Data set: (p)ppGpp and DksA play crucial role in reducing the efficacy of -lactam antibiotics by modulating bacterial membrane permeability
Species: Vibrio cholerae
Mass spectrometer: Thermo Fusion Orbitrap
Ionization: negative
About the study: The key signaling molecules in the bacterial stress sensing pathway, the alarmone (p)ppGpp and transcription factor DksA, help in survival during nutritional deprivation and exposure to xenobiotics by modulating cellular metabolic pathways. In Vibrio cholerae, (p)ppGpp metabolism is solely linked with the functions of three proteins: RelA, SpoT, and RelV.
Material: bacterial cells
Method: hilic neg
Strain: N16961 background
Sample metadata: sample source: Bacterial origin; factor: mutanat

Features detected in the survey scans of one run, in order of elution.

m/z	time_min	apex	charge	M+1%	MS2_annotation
132.868	0.08	2.3e5	-	-
134.865	0.08	1.3e5	-	-
134.866	0.08	7.4e4	-	-
123.902	0.08	5.3e4	-	-
164.836	0.23	6.1e4	-	-
160.842	0.26	2.0e5	1	4
666.060	0.82	1.4e6	1	43
116.928	0.82	1.4e5	-	-
664.066	0.82	6.7e4	-	-
489.278	0.85	6.7e4	1	26
255.822	0.85	4.7e4	-	-
293.179	0.88	2.5e6	1	14	C14H29O4S-
473.283	0.88	1.3e6	1	30	C28H42O4P-
337.206	0.88	2.4e5	-	-
321.211	0.88	1.8e5	-	-
423.161	0.88	1.6e5	1	21
437.177	0.88	1.4e5	1	22
381.232	0.88	1.0e5	-	-
105.960	0.88	9.1e4	-	-
349.242	0.88	7.6e4	-	-
367.231	0.88	5.2e4	-	-
661.439	0.88	4.8e4	1	52
339.200	0.91	2.0e7	1	21
325.185	0.91	1.5e7	1	20	C18H29O3S-
311.169	0.91	5.7e6	1	18	C17H27O3S-
265.148	0.91	5.1e6	1	13	C12H26O4S [M-H]-
485.283	0.91	3.1e6	1	31
297.153	0.91	1.1e6	1	16	C16H25O3S-
353.216	0.91	4.8e5	1	21
309.174	0.91	4.6e5	1	15
353.201	0.91	2.0e5	1	17
337.185	0.91	1.1e5	-	-
397.227	0.91	8.4e4	-	-
651.376	0.91	8.3e4	-	-
409.146	0.91	7.2e4	-	-
323.169	0.91	4.9e4	-	-
275.169	0.94	2.4e5	-	-	C14H27O3S-
719.487	0.97	1.7e7	1	42	PG 32:1, C38H73O10P [M-H]-
745.503	0.97	7.3e6	1	46	PG 34:2, C40H75O10P [M-H]-
717.472	0.97	4.3e6	1	43	PG 32:2, C38H71O10P [M-H]-
773.534	0.97	4.0e5	1	47	PG 36:2, C42H79O10P [M-H]-
759.518	0.97	1.8e5	1	44	PG 35:2, C41H77O10P [M-H]-
733.503	0.97	6.8e4	1	47	PG 33:1, C39H75O10P [M-H]-
693.471	1.00	2.5e6	1	38
691.456	1.00	9.7e5	1	39	PG 30:1, C36H69O10P [M-H]-
351.291	1.00	6.3e5	1	24	C22H39O3-
665.440	1.00	1.3e5	1	42	PG 28:0, C34H67O10P [M-H]-
616.470	1.00	1.0e5	1	41
299.259	1.00	9.5e4	-	-
250.145	1.00	7.5e4	-	-
689.440	1.00	7.5e4	1	38	PG 30:2, C36H67O10P [M-H]-
817.465	1.00	5.9e4	1	42
283.264	1.03	1.5e7	1	20
112.985	1.03	2.0e6	-	-
443.247	1.03	7.9e5	1	20
323.259	1.03	4.5e5	1	19	C20H35O3-
68.996	1.03	2.1e5	-	-
588.438	1.03	2.0e5	1	35
311.296	1.03	1.8e5	-	-
528.417	1.03	1.6e5	-	-
239.129	1.03	1.3e5	-	-
485.069	1.03	1.1e5	-	-
295.264	1.03	1.1e5	-	-
574.423	1.03	8.0e4	1	39
735.482	1.03	7.6e4	1	46
337.275	1.03	6.9e4	-	-
383.353	1.03	5.7e4	-	-
309.244	1.03	5.2e4	-	-
339.327	1.03	4.7e4	-	-
255.233	1.05	3.6e7	1	17	C16H31O2-
253.218	1.05	2.0e7	1	17
281.249	1.05	6.4e6	1	19
630.485	1.05	1.5e6	1	41
126.905	1.05	1.1e6	-	-
628.470	1.05	6.7e5	1	41
613.542	1.05	6.6e5	-	-
390.240	1.05	5.7e5	1	19
251.202	1.05	5.1e5	1	12
658.517	1.05	4.4e5	-	-
297.244	1.05	4.2e5	1	18
543.296	1.05	4.1e5	1	36
241.217	1.05	4.0e5	1	22
269.249	1.05	3.7e5	1	20
271.228	1.05	3.1e5	1	17
353.210	1.05	2.9e5	1	26
233.155	1.05	2.4e5	1	14
329.047	1.05	2.1e5	-	-
279.233	1.05	2.0e5	1	20
351.194	1.05	1.7e5	-	-
313.079	1.05	1.3e5	-	-
205.160	1.05	1.2e5	-	-
301.239	1.05	1.0e5	-	-
381.241	1.05	9.6e4	-	-
295.228	1.05	9.3e4	-	-
339.194	1.05	8.7e4	-	-
267.233	1.05	8.0e4	-	-
408.206	1.05	7.3e4	-	-
645.451	1.05	6.9e4	1	35
291.197	1.05	6.7e4	-	-
299.223	1.05	5.3e4	-	-
389.068	1.05	4.7e4	-	-
643.435	1.05	4.7e4	1	42
227.202	1.08	4.9e7	1	15
374.245	1.08	2.5e7	1	23	C21H32N3O3-
389.291	1.08	2.5e7	1	22
434.266	1.08	2.4e7	1	25
417.322	1.08	1.4e7	1	26	C23H45O6-
420.250	1.08	5.6e6	1	22
375.275	1.08	2.9e6	1	21
365.247	1.08	2.8e6	1	19
410.222	1.08	2.8e6	1	22
393.278	1.08	2.5e6	1	21
602.454	1.08	2.4e6	1	38
269.212	1.08	2.3e6	1	16
403.307	1.08	2.1e6	1	24
557.479	1.08	1.6e6	-	-
585.510	1.08	1.6e6	1	34	C35H69O6-
199.170	1.08	8.2e5	1	13
372.276	1.08	7.4e5	1	21	C20H38NO5-
239.060	1.08	7.0e5	1	6	C8H15O6S-
325.179	1.08	6.4e5	1	17
301.166	1.08	5.5e5	-	-
400.307	1.08	5.4e5	1	26
137.024	1.08	4.9e5	-	-
361.187	1.08	4.9e5	-	-
225.186	1.08	4.3e5	-	-
134.894	1.08	3.6e5	-	-
785.474	1.08	3.5e5	-	-
583.495	1.08	3.2e5	-	-
347.172	1.08	2.7e5	-	-
213.186	1.08	2.6e5	-	-
311.163	1.08	1.9e5	-	-
642.410	1.08	1.6e5	-	-
243.197	1.08	1.3e5	-	-
787.471	1.08	1.2e5	1	31
240.059	1.08	1.1e5	-	-
445.353	1.08	1.1e5	1	14
297.047	1.08	1.1e5	-	-
211.134	1.08	1.1e5	-	-
136.892	1.08	1.0e5	-	-
337.143	1.08	9.8e4	-	-
273.207	1.08	9.3e4	-	-
309.205	1.08	9.0e4	-	-
267.197	1.08	8.5e4	-	-
223.170	1.08	8.4e4	-	-
195.811	1.08	7.9e4	-	-
670.441	1.08	7.9e4	-	-
277.166	1.08	6.2e4	-	-
473.218	1.11	7.1e6	1	28
459.202	1.11	1.2e6	1	26
197.155	1.11	5.1e5	-	-
449.174	1.11	5.1e5	1	25
361.260	1.11	4.2e5	1	20
241.181	1.11	3.6e5	1	19
456.203	1.11	3.5e5	1	35
223.028	1.11	2.7e5	-	-
293.176	1.11	2.1e5	1	24
179.071	1.11	1.2e5	-	-
515.265	1.11	1.0e5	-	-
152.035	1.11	9.8e4	-	-
559.291	1.11	9.0e4	-	-
575.286	1.11	8.6e4	-	-
185.155	1.11	7.2e4	-	-
171.139	1.14	2.8e5	-	-
183.103	1.14	2.8e5	-	-	C10H15O3-
215.165	1.14	2.2e5	-	-
270.208	1.14	9.4e4	-	-
529.244	1.14	5.5e4	-	-
169.123	1.14	5.3e4	-	-
225.150	1.14	4.6e4	-	-
165.041	1.17	6.1e5	-	-
509.289	1.17	5.2e5	1	25
157.123	1.17	4.1e5	-	-
151.040	1.17	3.7e5	-	-
437.241	1.17	3.4e5	1	23
213.150	1.17	2.3e5	-	-
110.958	1.17	2.2e5	-	-
225.062	1.17	1.9e5	-	-
489.213	1.17	8.7e4	-	-
511.304	1.17	7.8e4	-	-
126.017	1.17	4.8e4	-	-
483.273	1.20	1.2e6	1	25	LPG 16:0, C22H45O9P [M-H]-
481.257	1.20	7.1e5	1	23	LPG 16:1, C22H43O9P [M-H]-
129.056	1.20	6.7e5	-	-
321.005	1.20	3.5e5	-	-
253.145	1.20	2.7e5	-	-
788.509	1.20	2.4e5	-	-
323.002	1.20	2.2e5	-	-
673.463	1.20	1.4e5	2	82
163.076	1.20	1.3e5	-	-
814.524	1.20	1.2e5	1	45
144.045	1.20	1.2e5	-	-
686.973	1.20	1.0e5	1	34
760.478	1.20	9.0e4	-	-
108.902	1.20	7.1e4	-	-
146.025	1.20	6.9e4	-	-
845.659	1.20	6.5e4	1	57
445.187	1.20	6.2e4	-	-
505.208	1.20	5.9e4	-	-
209.155	1.20	5.8e4	-	-
115.004	1.20	5.2e4	-	-
870.534	1.20	5.2e4	-	-
672.456	1.20	5.1e4	2	88
843.515	1.23	2.8e5	-	-
772.514	1.23	8.3e4	1	43
187.134	1.23	6.8e4	-	-
115.040	1.26	5.0e5	-	-
742.540	1.26	2.4e5	1	45
285.126	1.26	1.1e5	1	17
129.092	1.26	7.1e4	-	-
149.061	1.26	6.2e4	-	-
688.492	1.29	9.0e6	1	41
714.508	1.29	3.8e6	1	44	PE 34:2, C39H74NO8P [M-H]-
686.477	1.29	3.4e6	1	42
660.462	1.29	1.1e6	1	36
716.524	1.29	6.7e5	1	44
658.446	1.29	1.6e5	1	37	PE 30:2, C35H66NO8P [M-H]-
348.276	1.29	1.3e5	-	-	C18H38NO5-
728.524	1.29	1.2e5	1	43	PE 35:2, C40H76NO8P [M-H]-
171.103	1.29	1.1e5	-	-
691.513	1.29	7.7e4	1	24
357.156	1.29	6.2e4	-	-
247.010	1.29	5.4e4	-	-
662.477	1.32	3.4e6	1	39	PE 30:0, C35H70NO8P [M-H]-
450.263	1.32	8.5e5	1	23	LPE 16:1, C21H42NO7P [M-H]-
452.278	1.32	7.7e5	1	25
478.294	1.32	5.3e5	1	25	LPE 18:1, C23H46NO7P [M-H]-
121.029	1.32	5.1e5	-	-
634.446	1.32	1.8e5	1	35	PE 28:0, C33H66NO8P [M-H]-
229.029	1.32	1.5e5	-	-	C8H9N2O4S-
211.010	1.32	1.4e5	-	-
127.040	1.32	1.3e5	1	6
297.135	1.32	9.6e4	-	-
704.488	1.32	8.4e4	1	40
131.071	1.32	8.3e4	-	-	C6H11O3-
362.247	1.32	8.1e4	-	-
632.430	1.32	6.5e4	1	40
128.017	1.32	6.0e4	-	-
702.472	1.32	4.8e4	1	44
730.503	1.32	4.8e4	1	36
786.470	1.35	6.3e4	-	-
232.975	1.35	5.3e4	-	-
398.266	1.38	5.5e5	1	20	C20H36N3O5-
384.251	1.38	4.9e5	1	19	C19H34N3O5-
149.028	1.38	2.7e5	1	5
600.390	1.38	2.0e5	1	32
497.335	1.38	1.9e5	1	29
511.350	1.38	1.7e5	1	28
117.056	1.38	1.4e5	1	5
217.003	1.38	1.1e5	1	6
487.306	1.41	6.1e5	1	25
271.167	1.41	3.7e5	1	14
285.182	1.41	3.5e5	1	15	C14H25N2O4-
87.009	1.41	2.6e5	1	4
426.261	1.41	8.6e4	1	23
158.989	1.41	8.0e4	-	-
225.161	1.41	5.0e4	-	-
539.345	1.41	4.8e4	-	-
338.245	1.41	4.6e4	1	19
374.222	1.44	1.1e6	1	19
261.138	1.44	3.5e5	1	12
137.024	1.47	9.6e4	1	7
401.241	1.47	7.4e4	1	20
133.050	1.47	6.9e4	-	-	C5H9O4-
514.325	1.47	5.4e4	1	28
147.066	1.50	7.1e5	1	5	C6H11O4-
141.017	1.50	3.3e5	1	4
142.975	1.50	2.9e5	1	4
127.001	1.50	8.8e4	-	-
128.959	1.50	7.0e4	-	-
125.035	1.53	7.9e4	-	-
157.994	1.53	5.2e4	1	17
257.819	1.56	8.6e4	-	-
255.822	1.56	7.9e4	-	-
96.970	1.56	5.1e4	-	-
153.868	1.56	4.9e4	-	-
116.928	1.59	1.2e5	-	-
197.808	1.59	1.2e5	-	-
258.764	1.59	1.0e5	-	-
332.697	1.59	1.0e5	-	-
195.811	1.59	9.0e4	-	-
334.694	1.59	8.0e4	-	-
256.767	1.59	7.4e4	-	-
330.700	1.59	5.9e4	-	-
260.761	1.59	5.4e4	-	-
199.805	1.59	5.2e4	-	-
316.723	1.59	4.7e4	-	-
160.842	1.62	2.4e5	-	-
162.839	1.62	2.4e5	-	-
136.892	1.62	1.6e5	-	-
162.842	1.62	8.9e4	-	-
182.834	1.62	8.5e4	-	-
184.831	1.62	8.4e4	-	-
164.839	1.62	8.2e4	-	-
164.836	1.62	7.8e4	-	-
135.895	1.62	6.1e4	-	-
293.055	1.62	6.0e4	1	12
762.425	1.62	5.3e4	1	45
134.895	1.65	5.3e5	-	-
309.084	1.65	1.5e5	1	13	C12H13N4O6-
220.971	1.65	9.8e4	-	-
161.009	1.65	6.4e4	-	-
108.902	1.68	8.8e5	-	-
110.899	1.70	5.7e5	-	-
165.019	1.73	2.6e5	1	8	C8H5O4-
690.508	1.73	8.1e4	-	-	PE 32:0, C37H74NO8P [M-H]-
111.020	1.76	1.0e6	1	4
110.900	1.79	5.3e4	-	-
308.236	1.82	5.0e4	1	18
836.676	1.97	6.0e4	3	110
695.999	1.97	4.7e4	-	-
70.946	2.00	3.4e5	-	-
140.976	2.00	3.0e5	-	-
142.973	2.00	3.0e5	-	-
195.976	2.00	1.5e5	-	-
87.972	2.00	1.5e5	-	-
193.979	2.00	1.2e5	-	-
125.946	2.00	1.2e5	-	-
89.969	2.00	1.1e5	-	-
123.949	2.00	1.1e5	-	-
144.970	2.00	9.7e4	-	-
836.010	2.00	8.8e4	2	52
197.973	2.00	7.4e4	-	-
462.990	2.00	6.9e4	1	38
838.672	2.00	6.5e4	3	86
694.002	2.00	5.4e4	-	-
74.940	2.00	5.2e4	-	-
409.986	2.00	5.1e4	1	41
838.506	2.00	4.8e4	2	117
329.483	2.00	4.7e4	-	-
72.943	2.03	2.9e5	-	-
478.294	2.03	1.2e5	1	27	LPE 18:1, C23H46NO7P [M-H]-
838.007	2.03	1.2e5	1	47
80.975	2.03	7.7e4	-	-
694.667	2.03	7.4e4	-	-
695.333	2.03	6.8e4	-	-
94.990	2.03	6.1e4	-	-
837.507	2.03	5.1e4	-	-
719.487	2.06	2.0e5	1	42	PG 32:1, C38H73O10P [M-H]-
745.503	2.06	8.7e4	1	47	PG 34:2, C40H75O10P [M-H]-
717.472	2.06	5.5e4	-	-
452.278	2.09	2.5e5	1	21	LPE 16:0, C21H44NO7P [M-H]-
117.019	2.09	4.6e4	-	-
450.263	2.12	2.2e5	1	23	LPE 16:1, C21H42NO7P [M-H]-
325.184	2.12	1.8e5	1	21
339.200	2.12	1.8e5	1	19
410.222	2.12	1.7e5	-	-
434.266	2.12	1.1e5	-	-
374.245	2.12	1.1e5	-	-
311.169	2.12	1.1e5	1	17
112.896	2.12	1.0e5	-	-
144.030	2.12	5.8e4	-	-
412.219	2.12	5.6e4	-	-
265.148	2.12	4.8e4	-	-
94.925	2.15	1.2e5	-	-
164.839	2.15	9.1e4	-	-
184.831	2.15	9.1e4	-	-
162.842	2.15	8.6e4	-	-
220.971	2.15	7.2e4	-	-
101.024	2.18	6.7e5	1	4	C4H5O3-
298.070	2.18	4.1e5	1	11
92.928	2.18	1.8e5	-	-
258.764	2.18	1.3e5	-	-
332.697	2.18	1.3e5	-	-
334.694	2.18	1.1e5	-	-
182.834	2.18	8.7e4	-	-
256.767	2.18	8.6e4	-	-
330.700	2.18	8.1e4	-	-
260.761	2.18	7.4e4	-	-
408.627	2.18	5.7e4	-	-
406.630	2.18	5.3e4	-	-
122.025	2.21	3.5e6	1	6
360.072	2.21	2.0e5	1	12	C12H15ClN5O6-
316.723	2.21	6.5e4	-	-
318.720	2.21	4.7e4	-	-
133.050	2.24	2.6e5	1	6
116.928	2.24	1.3e5	-	-
197.808	2.24	1.2e5	-	-
195.811	2.24	8.4e4	-	-
195.957	2.24	7.0e4	-	-
199.805	2.24	5.5e4	-	-
115.004	2.27	1.1e5	1	5
257.819	2.30	7.6e4	-	-
145.050	2.36	2.2e6	1	6	C6H9O4-
111.020	2.36	5.3e5	1	4
127.040	2.36	1.0e5	-	-
155.010	2.38	7.1e5	1	5	C5H3N2O4-
171.008	2.38	7.8e4	-	-	C5H4ClN4O-
136.034	2.41	7.6e4	-	-
282.897	2.41	5.3e4	-	-
255.822	2.44	7.7e4	-	-
221.067	2.44	4.5e4	-	-
89.024	2.47	2.7e6	1	3
134.047	2.47	2.1e5	1	6	C5H4N5-
162.957	2.47	1.4e5	-	-
217.012	2.47	8.4e4	1	10
103.040	2.47	7.5e4	-	-
243.968	2.47	6.8e4	-	-
217.003	2.47	5.7e4	-	-
201.038	2.47	5.3e4	-	-
